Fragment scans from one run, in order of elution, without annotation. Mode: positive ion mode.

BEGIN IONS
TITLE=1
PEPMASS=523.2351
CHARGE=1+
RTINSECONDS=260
465.145 999
463.223 165
505.288 52
467.291 35
397.176 33
END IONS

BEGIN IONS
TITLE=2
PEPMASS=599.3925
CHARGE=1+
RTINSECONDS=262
599.401 999
298.181 620
216.124 449
385.240 359
499.321 335
467.363 325
184.155 266
302.187 204
416.226 154
459.279 38
159.045 33
166.171 30
202.113 28
298.886 24
539.185 20
242.125 19
END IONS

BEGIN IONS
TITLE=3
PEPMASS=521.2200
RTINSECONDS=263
503.299 999
391.792 358
504.451 288
444.269 270
461.221 222
463.282 152
491.086 135
381.338 129
465.285 127
414.245 125
384.824 109
477.295 90
407.355 84
433.385 83
335.207 79
235.230 76
427.421 76
479.431 75
END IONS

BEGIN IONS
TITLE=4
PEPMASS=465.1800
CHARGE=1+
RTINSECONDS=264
433.194 999
387.232 623
409.145 330
408.188 90
331.202 41
END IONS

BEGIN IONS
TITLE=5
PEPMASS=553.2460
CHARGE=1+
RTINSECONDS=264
495.193 999
439.129 382
369.184 140
351.026 111
407.088 110
469.652 79
331.119 74
163.933 70
275.023 64
227.769 64
91.877 64
522.369 62
END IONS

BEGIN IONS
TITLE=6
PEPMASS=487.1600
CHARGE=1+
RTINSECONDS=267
482.127 999
440.071 592
END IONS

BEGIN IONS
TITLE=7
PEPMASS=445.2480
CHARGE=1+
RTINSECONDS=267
429.177 999
427.397 750
428.475 527
426.705 321
385.157 238
370.991 176
436.851 171
365.197 157
389.262 151
410.311 147
387.043 139
357.130 134
369.296 123
297.166 117
209.166 108
361.087 106
341.155 104
337.802 96
END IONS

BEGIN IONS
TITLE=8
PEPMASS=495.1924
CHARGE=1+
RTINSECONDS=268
439.149 999
369.207 138
439.937 37
END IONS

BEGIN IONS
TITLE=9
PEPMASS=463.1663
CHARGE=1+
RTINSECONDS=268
407.104 999
351.041 328
463.167 231
275.009 160
END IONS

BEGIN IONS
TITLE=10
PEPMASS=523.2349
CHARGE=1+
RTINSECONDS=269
465.178 999
463.174 155
467.270 85
505.262 49
464.377 48
435.257 31
END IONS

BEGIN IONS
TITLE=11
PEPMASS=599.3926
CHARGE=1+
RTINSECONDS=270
298.194 999
599.388 611
184.141 554
499.289 373
216.087 308
385.256 193
467.367 131
302.160 123
166.130 37
459.267 35
END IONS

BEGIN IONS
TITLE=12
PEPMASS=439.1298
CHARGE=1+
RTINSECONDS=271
313.141 999
383.035 283
195.015 277
283.101 67
179.061 35
END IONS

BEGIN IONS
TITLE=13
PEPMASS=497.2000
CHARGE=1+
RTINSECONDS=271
440.134 999
370.188 948
441.136 865
497.199 830
371.190 652
314.125 480
181.027 367
369.185 269
315.127 256
313.121 244
439.130 218
195.043 216
284.114 175
127.016 145
182.030 129
179.048 118
283.111 102
196.046 98
END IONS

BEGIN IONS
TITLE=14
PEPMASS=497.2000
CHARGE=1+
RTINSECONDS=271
440.146 999
441.107 856
439.188 196
370.208 131
371.195 102
369.200 44
END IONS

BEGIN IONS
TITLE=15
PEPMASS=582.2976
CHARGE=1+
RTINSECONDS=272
495.211 999
519.061 73
575.786 49
564.532 47
502.499 36
522.407 32
END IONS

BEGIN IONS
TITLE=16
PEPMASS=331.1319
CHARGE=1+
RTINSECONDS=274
331.132 999
275.083 490
175.026 345
231.070 228
83.117 54
227.049 41
181.038 31
313.200 31
101.050 21
END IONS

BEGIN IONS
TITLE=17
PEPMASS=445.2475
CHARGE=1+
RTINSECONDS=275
427.272 999
428.240 896
281.247 343
356.287 255
385.181 248
401.113 234
409.336 214
361.194 202
137.912 185
315.390 170
429.104 166
199.065 154
313.356 117
367.296 108
293.194 102
413.215 84
295.106 64
425.456 44
END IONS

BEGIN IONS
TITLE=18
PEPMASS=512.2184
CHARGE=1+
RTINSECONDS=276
495.168 999
506.340 74
464.223 55
477.223 32
504.387 32
END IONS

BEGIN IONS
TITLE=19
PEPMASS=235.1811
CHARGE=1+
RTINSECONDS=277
217.239 999
175.175 154
193.158 143
207.154 122
189.228 117
177.144 97
123.111 89
161.170 79
163.072 69
147.160 58
137.123 48
151.144 47
135.157 46
199.105 36
END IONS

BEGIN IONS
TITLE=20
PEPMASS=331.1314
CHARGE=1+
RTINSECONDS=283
275.084 999
313.250 774
175.011 697
231.111 385
299.199 368
285.207 227
271.055 158
227.116 144
288.909 114
314.118 104
303.215 98
83.064 89
181.058 79
120.063 73
295.253 68
253.076 52
245.105 43
203.176 42
END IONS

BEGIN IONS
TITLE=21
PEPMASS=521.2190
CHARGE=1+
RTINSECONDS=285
521.217 999
303.168 378
219.175 99
464.171 87
465.183 72
284.950 68
355.676 68
231.771 65
389.874 58
420.868 50
389.844 48
240.136 47
END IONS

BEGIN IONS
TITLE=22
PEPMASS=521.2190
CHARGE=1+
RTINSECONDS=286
503.469 999
515.485 863
463.208 605
504.415 448
461.385 439
444.358 419
303.221 385
502.685 310
465.283 292
476.970 181
485.565 172
447.378 169
469.446 143
475.363 136
458.232 120
417.177 120
407.184 116
371.142 114
END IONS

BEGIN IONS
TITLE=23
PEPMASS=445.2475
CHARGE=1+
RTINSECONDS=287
429.144 999
427.231 941
385.234 477
389.135 435
428.186 414
409.336 148
413.286 142
333.117 139
410.225 114
386.438 106
387.192 103
313.224 102
181.107 93
329.247 91
362.987 88
357.109 86
403.130 85
401.073 84
END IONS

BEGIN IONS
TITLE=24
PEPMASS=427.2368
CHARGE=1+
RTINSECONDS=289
409.223 999
410.302 740
367.157 728
315.300 615
369.220 420
339.263 291
295.028 288
185.151 255
269.192 201
297.222 183
391.377 173
399.153 168
353.284 163
253.173 152
221.070 145
381.346 141
287.338 133
237.025 126
END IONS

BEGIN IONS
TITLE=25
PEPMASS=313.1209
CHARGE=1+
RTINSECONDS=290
257.047 999
83.051 595
175.007 241
295.268 220
227.062 80
267.156 78
253.270 48
239.109 43
231.149 42
225.152 40
271.194 32
END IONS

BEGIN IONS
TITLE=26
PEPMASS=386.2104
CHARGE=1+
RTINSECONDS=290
369.128 999
368.087 199
354.342 111
326.228 95
351.237 89
341.210 60
342.257 51
340.338 50
350.294 46
335.914 44
327.195 39
323.076 35
END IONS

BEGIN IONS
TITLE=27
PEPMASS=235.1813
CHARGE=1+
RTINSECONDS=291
217.173 999
193.158 140
175.216 132
177.216 127
179.198 93
207.257 81
123.157 67
113.090 58
161.165 57
165.089 48
125.083 48
147.086 43
137.087 39
132.987 37
139.076 37
199.212 34
218.253 32
END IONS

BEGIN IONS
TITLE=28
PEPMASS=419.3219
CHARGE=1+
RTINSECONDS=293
192.096 999
191.090 863
209.123 647
163.118 440
162.111 219
373.317 73
177.118 67
190.084 57
133.085 42
372.311 40
134.091 34
END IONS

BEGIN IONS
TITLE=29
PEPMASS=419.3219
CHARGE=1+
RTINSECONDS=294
209.128 999
401.343 294
400.392 187
191.120 136
387.339 132
192.122 125
208.246 116
373.374 100
372.363 72
163.145 61
END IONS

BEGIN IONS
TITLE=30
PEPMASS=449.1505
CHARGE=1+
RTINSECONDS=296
393.088 999
337.025 556
449.151 439
260.994 315
147.118 48
END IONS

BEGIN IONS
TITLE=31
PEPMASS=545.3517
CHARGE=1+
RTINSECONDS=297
527.183 999
485.150 453
489.146 395
528.242 368
501.100 231
457.371 193
513.383 187
536.795 164
487.179 160
510.348 140
469.330 132
339.202 129
449.530 121
383.192 118
499.385 114
415.135 108
509.243 92
357.087 87
END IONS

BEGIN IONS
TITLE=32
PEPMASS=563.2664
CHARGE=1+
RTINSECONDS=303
507.202 999
545.386 456
503.099 308
505.301 193
544.587 140
546.340 119
531.307 90
504.272 85
519.281 83
527.476 70
459.319 65
475.327 60
489.346 55
554.969 51
465.249 50
485.451 48
535.029 47
554.073 47
END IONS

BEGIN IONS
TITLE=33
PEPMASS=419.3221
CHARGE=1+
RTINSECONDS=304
192.097 999
191.091 891
209.123 551
163.118 452
162.111 223
373.317 68
190.084 65
133.085 40
177.118 36
372.311 33
END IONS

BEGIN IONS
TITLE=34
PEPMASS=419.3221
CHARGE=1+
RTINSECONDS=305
209.129 999
401.348 280
400.402 183
192.106 132
387.351 131
191.114 126
208.231 119
373.324 107
372.341 69
163.139 53
298.278 46
419.328 35
END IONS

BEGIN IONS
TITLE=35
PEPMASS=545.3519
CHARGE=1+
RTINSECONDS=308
536.293 999
536.953 420
527.107 199
528.079 120
453.977 48
322.212 48
345.004 42
495.901 33
499.531 33
355.400 33
END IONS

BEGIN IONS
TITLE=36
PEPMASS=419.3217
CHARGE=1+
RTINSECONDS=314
192.096 999
191.090 888
209.123 685
163.117 460
162.111 217
373.317 72
190.084 58
372.311 44
133.085 42
208.117 39
134.091 39
END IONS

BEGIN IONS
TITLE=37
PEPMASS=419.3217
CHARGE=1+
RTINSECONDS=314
209.113 999
401.310 273
400.341 189
191.104 142
192.108 130
208.222 124
373.327 99
372.325 79
163.128 49
END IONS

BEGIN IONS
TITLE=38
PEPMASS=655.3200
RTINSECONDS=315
599.257 999
655.319 585
543.194 529
369.185 238
313.121 89
487.131 38
283.111 33
END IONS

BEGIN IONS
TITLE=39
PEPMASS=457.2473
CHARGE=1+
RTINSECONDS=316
213.009 999
156.139 126
457.245 49
401.034 48
189.032 40
177.032 36
331.087 32
END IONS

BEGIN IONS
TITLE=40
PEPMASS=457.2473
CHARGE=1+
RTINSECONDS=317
213.002 999
439.258 687
401.086 652
413.434 322
440.400 207
397.343 185
327.230 161
369.219 153
399.218 139
325.206 128
253.223 119
425.421 109
383.282 102
267.066 94
181.167 94
283.062 92
415.404 91
411.351 89
END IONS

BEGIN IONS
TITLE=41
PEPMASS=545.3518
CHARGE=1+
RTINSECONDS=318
536.721 999
527.443 584
509.411 275
513.393 213
385.264 206
528.319 191
478.748 188
485.171 158
419.108 149
468.238 131
185.125 129
283.123 126
489.133 120
297.233 112
457.256 112
369.347 96
415.403 91
315.276 83
END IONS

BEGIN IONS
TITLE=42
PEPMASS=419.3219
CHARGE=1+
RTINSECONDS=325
192.097 999
191.091 870
209.123 657
163.118 444
162.111 207
373.317 74
190.084 62
133.085 41
372.311 41
208.117 35
134.091 34
END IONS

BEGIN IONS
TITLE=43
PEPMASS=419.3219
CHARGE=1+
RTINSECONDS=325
209.137 999
401.342 268
400.393 183
191.123 145
208.216 124
192.142 124
373.371 99
372.362 67
163.145 52
END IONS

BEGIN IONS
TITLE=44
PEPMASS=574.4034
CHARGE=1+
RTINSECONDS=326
565.235 999
557.330 801
556.431 502
539.338 281
566.099 235
497.303 208
514.160 176
538.462 152
515.063 101
498.265 101
555.484 98
487.327 82
470.927 69
123.087 68
499.214 64
483.526 56
387.779 54
455.124 54
END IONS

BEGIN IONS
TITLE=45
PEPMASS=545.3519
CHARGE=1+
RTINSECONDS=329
527.305 999
487.274 864
469.115 825
372.341 632
473.111 613
460.275 610
510.573 572
530.587 516
283.155 499
285.112 476
274.250 459
528.240 394
427.385 387
272.221 325
445.267 323
365.292 300
504.282 300
489.202 298
END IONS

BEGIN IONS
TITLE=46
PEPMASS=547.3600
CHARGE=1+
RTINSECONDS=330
529.265 999
530.365 919
487.274 750
538.283 668
488.405 296
541.131 209
489.305 153
459.234 144
475.186 122
502.651 118
503.467 111
515.308 104
511.273 101
512.348 86
539.148 79
417.278 77
355.308 71
509.065 57
END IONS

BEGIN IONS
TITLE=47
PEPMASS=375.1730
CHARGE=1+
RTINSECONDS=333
319.111 999
375.174 619
263.048 473
END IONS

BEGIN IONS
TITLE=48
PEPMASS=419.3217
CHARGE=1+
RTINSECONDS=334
192.096 999
191.090 898
209.123 690
163.117 455
162.111 228
373.317 84
190.084 64
133.085 45
372.311 42
208.117 42
134.091 34
END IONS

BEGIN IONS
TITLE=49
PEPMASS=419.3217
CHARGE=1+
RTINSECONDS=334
209.120 999
401.317 262
400.316 173
191.117 133
192.077 122
208.219 117
373.309 99
372.330 69
163.156 50
END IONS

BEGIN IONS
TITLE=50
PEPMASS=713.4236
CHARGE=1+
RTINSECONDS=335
216.124 999
713.425 341
298.203 341
499.304 271
123.117 136
242.140 51
285.182 47
166.160 44
159.066 44
END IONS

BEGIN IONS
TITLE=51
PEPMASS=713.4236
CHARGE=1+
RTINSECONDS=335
499.283 999
298.155 756
216.088 747
581.360 391
416.204 104
655.292 54
159.009 45
538.281 39
459.232 35
END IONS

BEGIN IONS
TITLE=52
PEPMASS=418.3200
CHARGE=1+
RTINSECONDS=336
191.090 999
208.117 430
162.111 381
190.084 212
372.311 66
161.105 53
133.085 41
END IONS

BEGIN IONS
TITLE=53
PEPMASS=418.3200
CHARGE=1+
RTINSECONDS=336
208.110 999
400.350 369
191.136 202
372.337 128
399.399 82
190.122 72
162.142 71
371.332 36
END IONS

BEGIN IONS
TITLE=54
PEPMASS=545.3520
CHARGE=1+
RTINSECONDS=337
522.701 999
527.581 984
485.242 916
489.134 665
270.991 617
509.298 476
355.209 443
314.328 418
468.092 385
325.121 355
387.087 349
439.697 329
441.456 316
507.189 300
169.205 298
345.419 265
396.029 246
397.450 219
END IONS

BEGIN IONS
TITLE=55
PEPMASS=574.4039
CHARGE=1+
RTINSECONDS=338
556.431 999
557.366 667
497.343 143
539.324 87
416.369 70
514.353 61
555.540 59
524.855 57
565.339 43
565.981 40
433.923 38
496.435 37
481.091 34
538.386 33
487.310 33
END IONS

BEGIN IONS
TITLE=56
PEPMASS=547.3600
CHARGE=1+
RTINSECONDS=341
538.213 999
538.900 260
529.397 120
530.328 96
475.124 82
487.294 82
488.335 33
END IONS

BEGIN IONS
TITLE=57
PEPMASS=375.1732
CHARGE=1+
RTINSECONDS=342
319.111 999
375.174 628
263.048 456
END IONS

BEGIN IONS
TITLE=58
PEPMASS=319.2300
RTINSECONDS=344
263.075 999
233.191 955
301.250 865
259.207 77
273.234 75
283.221 66
215.165 51
245.184 46
231.215 40
END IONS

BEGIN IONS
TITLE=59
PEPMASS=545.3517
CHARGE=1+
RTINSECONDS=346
528.315 999
489.052 494
529.274 467
527.384 355
269.062 332
341.394 331
485.029 328
419.297 291
328.225 250
230.210 221
239.254 196
509.803 174
267.228 172
373.341 165
408.220 152
251.127 125
217.193 106
526.354 94
END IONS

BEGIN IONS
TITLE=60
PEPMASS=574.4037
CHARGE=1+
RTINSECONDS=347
556.530 999
557.440 705
452.506 190
451.348 169
497.411 161
555.791 155
539.395 152
514.320 86
515.265 85
419.412 80
420.448 57
516.423 43
566.265 34
542.501 34
519.199 33
511.299 33
512.384 33
500.373 32
END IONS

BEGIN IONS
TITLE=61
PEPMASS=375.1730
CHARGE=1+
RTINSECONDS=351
319.111 999
375.174 636
263.048 485
END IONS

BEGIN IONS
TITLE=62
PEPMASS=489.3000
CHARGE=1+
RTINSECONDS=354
433.225 999
432.254 446
472.336 364
471.293 300
377.142 91
431.487 76
376.164 74
END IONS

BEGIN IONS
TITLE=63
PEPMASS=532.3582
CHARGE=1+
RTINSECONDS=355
515.334 999
487.269 938
431.197 210
END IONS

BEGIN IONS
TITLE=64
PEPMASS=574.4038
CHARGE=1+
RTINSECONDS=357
556.506 999
557.374 900
539.332 800
497.404 757
481.240 533
516.510 435
275.045 413
426.458 382
427.287 305
550.808 286
488.280 274
388.237 272
529.628 246
442.282 222
431.205 218
482.090 215
544.406 211
487.382 196
END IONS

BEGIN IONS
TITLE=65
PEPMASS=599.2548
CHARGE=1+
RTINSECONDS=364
543.193 999
313.121 511
599.256 343
369.184 194
487.130 177
283.110 111
227.048 48
181.027 45
END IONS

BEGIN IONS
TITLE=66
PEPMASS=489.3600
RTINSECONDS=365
133.086 999
360.211 992
359.208 691
165.092 603
472.338 587
278.220 508
277.217 451
209.118 323
177.113 316
166.095 308
121.065 300
134.090 276
234.194 232
233.190 175
210.122 171
272.159 124
178.116 115
147.081 111
END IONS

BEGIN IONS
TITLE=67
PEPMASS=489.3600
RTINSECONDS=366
472.349 999
471.368 296
433.278 137
432.324 51
END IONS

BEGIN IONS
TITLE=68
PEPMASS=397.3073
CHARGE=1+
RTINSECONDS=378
379.261 999
337.340 328
271.227 204
361.252 187
380.204 184
309.298 169
339.162 149
267.246 142
351.394 133
323.214 102
364.957 89
207.129 77
355.441 65
322.272 65
353.308 62
193.205 58
123.109 55
239.270 51
END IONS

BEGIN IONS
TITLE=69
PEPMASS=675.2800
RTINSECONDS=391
619.220 999
563.157 739
675.285 378
618.226 147
389.148 129
562.163 127
507.094 91
333.085 55
561.160 32
END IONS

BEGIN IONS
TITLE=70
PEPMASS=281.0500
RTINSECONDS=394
281.052 999
265.021 9
END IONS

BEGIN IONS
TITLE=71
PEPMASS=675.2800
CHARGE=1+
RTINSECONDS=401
563.157 999
619.220 728
507.094 220
562.163 190
389.148 185
675.284 155
333.085 152
618.226 120
561.160 52
200.990 50
506.100 38
388.154 37
END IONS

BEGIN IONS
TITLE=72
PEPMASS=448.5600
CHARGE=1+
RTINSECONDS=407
131.042 999
129.063 885
209.139 356
210.123 352
148.072 262
429.685 240
275.053 129
192.177 120
402.443 94
290.241 82
141.120 77
132.027 76
191.083 70
432.300 67
401.480 61
130.054 59
439.843 54
193.105 47
END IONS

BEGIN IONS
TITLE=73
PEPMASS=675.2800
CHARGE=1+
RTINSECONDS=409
563.157 999
619.220 708
507.094 212
562.163 188
389.148 177
333.085 145
675.284 132
618.225 126
200.990 56
561.159 50
506.100 46
388.154 37
332.091 31
END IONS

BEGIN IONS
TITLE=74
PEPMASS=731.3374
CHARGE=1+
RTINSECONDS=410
673.266 999
713.415 492
714.538 289
675.269 58
654.418 49
671.585 47
673.914 34
521.445 30
END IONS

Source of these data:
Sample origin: Homo sapiens
Instrument: LTQ Velos ETD
Material: cerebrospinal fluid
Clinical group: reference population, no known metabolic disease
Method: LC-MS/MS lipidomics, positive mode
Project: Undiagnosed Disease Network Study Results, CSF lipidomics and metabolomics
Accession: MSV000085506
